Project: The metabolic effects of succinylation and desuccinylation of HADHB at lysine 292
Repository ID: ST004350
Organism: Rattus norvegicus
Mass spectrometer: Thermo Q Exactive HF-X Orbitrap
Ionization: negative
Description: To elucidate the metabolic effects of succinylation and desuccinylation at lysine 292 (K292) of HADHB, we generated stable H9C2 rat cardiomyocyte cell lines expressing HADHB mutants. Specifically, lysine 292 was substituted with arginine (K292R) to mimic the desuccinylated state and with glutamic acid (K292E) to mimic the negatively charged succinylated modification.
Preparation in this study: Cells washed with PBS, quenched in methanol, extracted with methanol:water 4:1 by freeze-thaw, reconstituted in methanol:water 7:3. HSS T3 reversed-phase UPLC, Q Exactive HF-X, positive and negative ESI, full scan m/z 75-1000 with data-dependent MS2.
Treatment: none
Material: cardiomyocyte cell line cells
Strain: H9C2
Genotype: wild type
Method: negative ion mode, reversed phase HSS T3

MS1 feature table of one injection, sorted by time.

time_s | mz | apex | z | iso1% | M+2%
447 | 367.230 | 5.3e5 | - | - | -
447 | 691.094 | 5.0e5 | - | - | -
447 | 602.051 | 4.6e5 | - | - | -
448 | 130.040 | 4.4e6 | - | - | -
448 | 118.040 | 3.5e6 | - | - | -
448 | 157.051 | 3.2e6 | - | - | -
448 | 120.056 | 2.7e6 | - | - | -
448 | 134.035 | 2.4e6 | - | - | -
448 | 171.067 | 2.4e6 | - | - | -
448 | 132.055 | 2.3e6 | - | - | -
448 | 92.024 | 2.2e6 | - | - | -
448 | 90.009 | 2.1e6 | - | - | -
448 | 109.040 | 1.6e6 | - | - | -
448 | 159.067 | 1.6e6 | - | - | -
448 | 163.062 | 1.3e6 | - | - | -
448 | 599.247 | 1.1e6 | - | - | -
448 | 135.030 | 1.1e6 | - | - | -
448 | 237.090 | 1.0e6 | - | - | -
448 | 597.247 | 8.7e5 | - | - | -
448 | 143.035 | 7.8e5 | - | - | -
448 | 282.810 | 7.8e5 | - | - | -
448 | 173.082 | 7.3e5 | - | - | -
448 | 94.004 | 6.0e5 | - | - | -
448 | 647.107 | 2.1e6 | 1 | 63 | 84
448 | 309.243 | 2.0e6 | - | - | -
448 | 280.814 | 9.4e5 | - | - | -
448 | 650.105 | 9.1e5 | - | - | -
448 | 327.289 | 8.0e5 | - | - | -
448 | 450.994 | 7.9e5 | - | - | -
448 | 587.018 | 6.4e5 | - | - | -
448 | 294.982 | 5.9e5 | - | - | -
448 | 446.998 | 5.4e5 | - | - | -
448 | 297.226 | 4.7e5 | - | - | -
449 | 463.011 | 5.4e6 | 1 | 17 | 86
449 | 381.232 | 2.9e6 | 1 | 22 | -
449 | 461.013 | 2.6e6 | 1 | 21 | -
449 | 409.172 | 2.2e6 | 1 | 41 | -
449 | 427.181 | 1.7e6 | - | - | -
449 | 384.312 | 9.6e5 | - | - | -
449 | 279.090 | 8.5e5 | - | - | -
